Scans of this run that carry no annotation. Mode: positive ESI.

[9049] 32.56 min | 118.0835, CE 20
• 72.0804	1.00

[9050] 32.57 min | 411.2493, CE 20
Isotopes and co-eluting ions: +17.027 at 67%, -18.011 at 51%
• 119.0856	1.00

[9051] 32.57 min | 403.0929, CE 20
• 385.0823	1.00
• 403.0879	1.00

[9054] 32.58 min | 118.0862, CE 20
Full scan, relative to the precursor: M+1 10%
• 72.0808	1.00

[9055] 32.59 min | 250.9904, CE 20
• 196.9640	0.48
• 223.9759	1.00
• 241.9857	0.82

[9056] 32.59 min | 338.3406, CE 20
• 338.3417	1.00

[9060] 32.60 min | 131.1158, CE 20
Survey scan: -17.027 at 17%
• 86.0964	1.00
• 131.1177	0.26

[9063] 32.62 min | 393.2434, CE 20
• 149.0221	1.00

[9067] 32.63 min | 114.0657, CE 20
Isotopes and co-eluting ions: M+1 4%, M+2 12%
• 70.0652	0.76
• 114.0656	1.00

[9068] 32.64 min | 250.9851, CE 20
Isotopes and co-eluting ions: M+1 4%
• 196.9648	0.58
• 223.9755	1.00
• 241.9870	0.84
• 250.9864	0.53

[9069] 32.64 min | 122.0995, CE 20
• 122.0958	1.00

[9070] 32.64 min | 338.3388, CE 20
• 90.0545	0.85
• 338.3416	1.00

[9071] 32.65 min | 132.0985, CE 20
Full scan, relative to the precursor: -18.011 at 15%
• 86.0965	1.00
• 89.0703	0.22

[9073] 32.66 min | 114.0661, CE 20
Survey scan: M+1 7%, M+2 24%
• 70.0643	1.00
• 114.0664	0.67

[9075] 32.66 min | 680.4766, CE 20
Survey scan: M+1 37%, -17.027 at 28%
• 607.3907	0.16
• 663.4533	1.00
• 664.4589	0.55
• 665.4611	0.16

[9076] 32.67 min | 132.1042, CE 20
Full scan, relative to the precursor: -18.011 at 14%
• 86.0962	1.00

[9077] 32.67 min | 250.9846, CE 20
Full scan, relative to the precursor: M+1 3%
• 196.9640	0.61
• 223.9755	1.00
• 241.9874	0.98
• 250.9874	0.54

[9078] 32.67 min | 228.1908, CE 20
• 67.0539	0.51
• 81.0696	0.42
• 95.0855	1.00
• 109.1007	0.39

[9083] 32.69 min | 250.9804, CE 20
• 196.9648	0.66
• 223.9752	0.87
• 241.9865	1.00

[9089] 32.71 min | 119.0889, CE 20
• 72.0805	1.00

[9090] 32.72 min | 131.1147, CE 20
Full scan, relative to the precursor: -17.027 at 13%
• 86.0961	1.00

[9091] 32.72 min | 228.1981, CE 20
• 67.0538	0.31
• 69.0701	0.22
• 81.0702	0.30
• 83.0859	0.38
• 95.0859	1.00
• 109.1015	0.24

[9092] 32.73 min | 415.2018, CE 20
• 119.0853	1.00

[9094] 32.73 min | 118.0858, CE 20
• 72.0807	1.00

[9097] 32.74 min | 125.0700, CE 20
• 125.0696	1.00

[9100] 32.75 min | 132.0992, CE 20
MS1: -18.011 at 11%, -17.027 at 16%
• 86.0962	1.00

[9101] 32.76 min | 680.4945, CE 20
• 607.3900	0.23
• 663.4545	1.00
• 664.4568	0.50
• 665.4681	0.11

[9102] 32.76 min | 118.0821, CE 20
• 72.0806	1.00

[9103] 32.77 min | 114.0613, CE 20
• 70.0650	1.00

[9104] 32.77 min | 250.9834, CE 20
• 196.9650	0.53
• 223.9753	1.00
• 241.9857	0.70
• 250.9868	0.31

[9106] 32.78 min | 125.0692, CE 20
• 125.0700	1.00

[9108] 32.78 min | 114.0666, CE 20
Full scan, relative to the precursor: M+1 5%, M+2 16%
• 70.0649	1.00
• 114.0668	0.94

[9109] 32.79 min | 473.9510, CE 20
• 464.9577	1.00

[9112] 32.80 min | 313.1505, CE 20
• 91.0541	1.00
• 149.0228	0.29
• 311.1999	0.31

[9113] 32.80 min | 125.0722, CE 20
• 125.0697	1.00

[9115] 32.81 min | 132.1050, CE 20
• 86.0956	1.00
• 89.0699	0.22

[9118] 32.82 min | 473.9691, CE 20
• 473.9603	1.00

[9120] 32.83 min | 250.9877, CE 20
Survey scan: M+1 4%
• 196.9641	0.43
• 223.9767	1.00
• 241.9865	0.77
• 250.9872	0.41

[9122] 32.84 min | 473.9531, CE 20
• 464.9537	1.00
• 473.9547	0.98

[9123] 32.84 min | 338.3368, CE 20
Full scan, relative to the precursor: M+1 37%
• 90.0543	1.00

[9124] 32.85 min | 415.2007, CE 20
• 119.0854	1.00

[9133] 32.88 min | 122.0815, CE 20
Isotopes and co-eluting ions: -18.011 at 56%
• 84.0439	1.00

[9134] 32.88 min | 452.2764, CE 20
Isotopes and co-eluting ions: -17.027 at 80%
• 114.0656	0.70
• 337.2745	1.00
• 339.2875	0.71
• 419.2601	0.60

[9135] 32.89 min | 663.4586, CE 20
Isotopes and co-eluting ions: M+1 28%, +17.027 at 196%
• 663.4496	1.00

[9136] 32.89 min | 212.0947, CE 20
• 212.0938	1.00

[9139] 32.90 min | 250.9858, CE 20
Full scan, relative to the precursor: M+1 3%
• 196.9651	0.61
• 223.9751	0.92
• 241.9864	1.00
• 250.9869	0.54

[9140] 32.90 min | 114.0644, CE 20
• 70.0649	0.90
• 114.0664	1.00

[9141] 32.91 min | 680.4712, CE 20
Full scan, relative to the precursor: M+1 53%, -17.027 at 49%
• 607.3949	0.18
• 608.4020	0.09
• 663.4536	1.00
• 664.4561	0.50

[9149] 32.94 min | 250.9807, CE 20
• 196.9657	0.66
• 223.9767	1.00
• 241.9857	0.85

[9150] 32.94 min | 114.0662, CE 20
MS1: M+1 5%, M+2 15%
• 70.0650	1.00
• 114.0666	0.99

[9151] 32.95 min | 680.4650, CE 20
• 607.3904	0.21
• 663.4543	1.00
• 664.4554	0.47
• 665.4587	0.16

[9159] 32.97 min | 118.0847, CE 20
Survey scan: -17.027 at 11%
• 72.0804	1.00

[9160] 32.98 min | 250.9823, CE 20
• 196.9646	0.49
• 223.9751	1.00
• 241.9875	0.86

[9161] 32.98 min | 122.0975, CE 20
• 84.0439	0.43
• 122.0960	1.00

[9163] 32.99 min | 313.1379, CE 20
• 91.0538	1.00
• 149.0219	0.45
• 311.2022	0.44

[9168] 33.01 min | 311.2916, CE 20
• 91.0542	1.00

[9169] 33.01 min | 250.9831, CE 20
• 196.9637	0.63
• 223.9756	1.00
• 241.9883	0.80
• 250.9857	0.53

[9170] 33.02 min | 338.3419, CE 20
• 69.0695	0.49
• 90.0546	1.00
• 338.3421	0.74

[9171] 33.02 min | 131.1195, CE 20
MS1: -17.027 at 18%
• 86.0959	1.00

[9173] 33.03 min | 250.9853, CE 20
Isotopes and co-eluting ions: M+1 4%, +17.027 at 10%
• 196.9645	0.65
• 223.9748	1.00
• 241.9860	0.88
• 250.9864	0.40

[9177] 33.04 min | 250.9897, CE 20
• 196.9651	0.68
• 223.9762	0.82
• 241.9871	1.00
• 250.9862	0.52

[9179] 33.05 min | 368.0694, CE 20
• 72.0805	0.79
• 118.0856	1.00

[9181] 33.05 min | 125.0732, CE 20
• 125.0699	1.00

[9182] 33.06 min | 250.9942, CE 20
• 196.9646	0.54
• 223.9762	1.00
• 241.9859	0.74

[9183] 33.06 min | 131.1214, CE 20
• 86.0961	1.00

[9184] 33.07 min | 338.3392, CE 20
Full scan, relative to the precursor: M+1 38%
• 338.3433	1.00

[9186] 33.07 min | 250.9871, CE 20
• 196.9647	0.56
• 223.9753	1.00
• 241.9860	0.70
• 250.9868	0.35

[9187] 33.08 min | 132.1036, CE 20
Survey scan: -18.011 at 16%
• 86.0966	1.00

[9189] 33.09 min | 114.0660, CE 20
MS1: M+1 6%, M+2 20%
• 70.0648	0.86
• 114.0664	1.00

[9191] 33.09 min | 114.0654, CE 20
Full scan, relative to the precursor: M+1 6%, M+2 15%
• 70.0651	0.78
• 114.0664	1.00

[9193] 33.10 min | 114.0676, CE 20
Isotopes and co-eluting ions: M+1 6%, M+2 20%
• 70.0648	0.62
• 114.0665	1.00

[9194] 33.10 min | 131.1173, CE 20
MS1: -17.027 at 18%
• 86.0958	1.00
• 131.1167	0.23

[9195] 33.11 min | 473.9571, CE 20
• 464.9557	0.96
• 473.9600	1.00

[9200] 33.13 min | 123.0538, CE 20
• 122.0954	1.00

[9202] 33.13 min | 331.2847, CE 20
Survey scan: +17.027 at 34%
• 91.0539	1.00
• 149.0217	0.32

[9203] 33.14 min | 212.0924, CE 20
• 212.0950	1.00

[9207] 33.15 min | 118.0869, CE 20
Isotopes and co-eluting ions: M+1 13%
• 72.0805	1.00

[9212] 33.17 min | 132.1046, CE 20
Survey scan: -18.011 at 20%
• 86.0962	1.00

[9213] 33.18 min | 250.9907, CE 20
• 196.9651	0.75
• 223.9754	0.96
• 241.9862	1.00

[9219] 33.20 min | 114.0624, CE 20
• 70.0647	0.76
• 114.0662	1.00

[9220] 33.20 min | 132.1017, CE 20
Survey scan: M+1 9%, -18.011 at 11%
• 86.0966	1.00

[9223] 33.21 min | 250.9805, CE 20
• 196.9646	0.78
• 223.9758	0.99
• 241.9857	1.00

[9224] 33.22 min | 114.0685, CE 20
• 70.0650	1.00
• 114.0657	0.69

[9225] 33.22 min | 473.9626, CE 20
• 464.9581	0.67
• 473.9561	1.00

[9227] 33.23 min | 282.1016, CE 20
• 73.0288	1.00
• 115.0391	0.52
• 282.1020	0.72

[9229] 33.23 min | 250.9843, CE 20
• 196.9646	0.45
• 223.9756	1.00
• 241.9870	0.94
• 250.9879	0.41

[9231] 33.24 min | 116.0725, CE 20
• 70.0647	0.45
• 72.0808	1.00
• 114.0658	0.19

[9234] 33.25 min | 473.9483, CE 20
• 464.9600	0.67
• 473.9523	1.00

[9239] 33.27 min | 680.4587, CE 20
• 607.3895	0.24
• 608.3937	0.11
• 663.4542	1.00
• 664.4587	0.50
• 665.4630	0.13

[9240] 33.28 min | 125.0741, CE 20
• 125.0716	1.00

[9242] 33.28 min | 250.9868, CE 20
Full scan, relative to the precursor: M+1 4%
• 196.9655	0.42
• 223.9758	1.00
• 241.9883	0.65
• 250.9876	0.50

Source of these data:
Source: Homo sapiens
Mass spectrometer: Bruker Impact II QqTOF
Preparation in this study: Serum extracted with methanol and methyl tert-butyl ether, polar phase reconstituted in acetonitrile/water; HILIC (SeQuant ZIC-pHILIC) LC-MS/MS on Bruker Impact II QqTOF, data-dependent acquisition, positive mode.
Method: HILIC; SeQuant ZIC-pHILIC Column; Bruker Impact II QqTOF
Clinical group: decompensated NAFLD-related cirrhosis
Material: serum
Run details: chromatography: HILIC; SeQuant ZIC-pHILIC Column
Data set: Cirrhosis-related metabolomics study
